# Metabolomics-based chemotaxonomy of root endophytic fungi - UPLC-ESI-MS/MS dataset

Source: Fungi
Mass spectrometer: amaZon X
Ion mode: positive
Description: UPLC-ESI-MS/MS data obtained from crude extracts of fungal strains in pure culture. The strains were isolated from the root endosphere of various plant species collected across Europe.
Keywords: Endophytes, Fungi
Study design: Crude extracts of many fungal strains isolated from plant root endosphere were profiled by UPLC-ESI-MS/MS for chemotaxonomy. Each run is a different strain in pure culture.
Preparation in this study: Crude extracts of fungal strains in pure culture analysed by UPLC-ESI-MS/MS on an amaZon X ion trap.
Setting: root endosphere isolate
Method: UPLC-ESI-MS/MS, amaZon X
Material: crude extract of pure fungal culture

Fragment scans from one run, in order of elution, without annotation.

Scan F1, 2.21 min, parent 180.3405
120.1454 19
121.0531 52
123.0473 47
136.1458 14
139.0216 100
151.0529 53
152.9596 77
158.8657 57

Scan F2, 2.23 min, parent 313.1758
108.9974 58
117.0841 25
123.0650 17
125.0457 27
131.1153 15
137.1499 17
158.9753 23
160.9282 16
192.1130 14
200.0181 32
209.0309 16
211.9464 14
213.0811 14
219.2527 23
238.9298 16
256.0039 100
257.0933 33
266.0478 27
279.0606 19
294.1999 18
295.0193 25
297.3131 38

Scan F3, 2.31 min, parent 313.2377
103.1352 40
109.0586 42
133.0390 70
137.1022 96
156.0720 77
167.0216 39
171.0531 45
183.0840 44
199.9594 100
201.8970 46
212.0702 52
226.9283 75
239.2909 72
240.2669 40
255.9582 56
256.1184 49
257.2239 64
279.1071 58
295.3286 96
297.1278 82
298.8968 65
311.1464 82

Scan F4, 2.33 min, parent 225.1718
121.0781 66
150.9593 22
153.0214 21
163.0530 94
164.0529 25
165.0207 22
180.8955 19
206.1154 38
206.8934 100
207.9960 52

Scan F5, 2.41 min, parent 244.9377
120.1277 35
121.1151 7
152.0215 9
161.0220 6
169.0602 41
173.1786 8
180.9322 20
183.0582 26
186.1781 7
187.0923 8
195.0654 16
200.0223 9
200.9060 17
202.0222 6
210.9523 100
213.0435 8
214.9906 8
217.0967 13
218.9905 12
225.0272 22
227.0549 10
227.2337 20

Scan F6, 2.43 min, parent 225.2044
147.0224 18
149.9601 16
165.1317 31
168.9276 15
176.9264 5
178.0838 12
178.9275 13
189.0533 17
201.0170 3
203.8300 3
204.9270 6
206.9282 100
209.0845 38

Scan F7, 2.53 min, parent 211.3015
133.1136 5
140.9281 7
151.0509 8
157.0533 6
167.0199 7
169.0129 100
178.0842 29
178.9282 10
183.1547 22
191.0709 26
193.1715 18
194.8349 8

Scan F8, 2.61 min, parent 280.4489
113.0648 2
120.1047 5
147.9906 4
148.9713 3
150.0228 4
153.0124 13
154.0576 4
180.0444 100
181.0308 8
182.0150 15
189.0646 2
252.1305 4
263.2068 4

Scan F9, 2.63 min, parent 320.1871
152.1157 5
162.0051 24
174.1765 4
180.9858 4
183.1169 4
189.9888 15
211.0222 4
225.1156 4
226.1614 5
230.0844 4
272.0622 6
287.0416 7
288.7892 4
289.0275 9
289.7115 9
290.0651 100
291.0623 21
293.0844 5
297.7134 5
300.3059 3
301.0646 8
302.1172 10

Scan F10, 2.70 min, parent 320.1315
123.0953 3
151.0529 3
161.9854 32
162.9604 3
175.0839 2
181.0049 10
190.0080 8
191.8985 5
231.2714 2
250.9298 3
251.1845 3
261.1015 3
271.9008 2
279.7715 3
290.0706 100
291.0601 13
301.2729 3
303.0376 4
318.3568 3

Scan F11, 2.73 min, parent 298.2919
153.0226 6
180.0362 61
180.9900 5
182.0620 4
241.9763 2
280.0405 100
281.0859 13

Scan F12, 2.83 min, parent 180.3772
119.8942 46
135.1154 83
138.1144 17
148.1371 4
149.0524 64
153.0537 89
158.9203 42
160.9509 84
161.9132 100
163.0533 42
164.0291 19
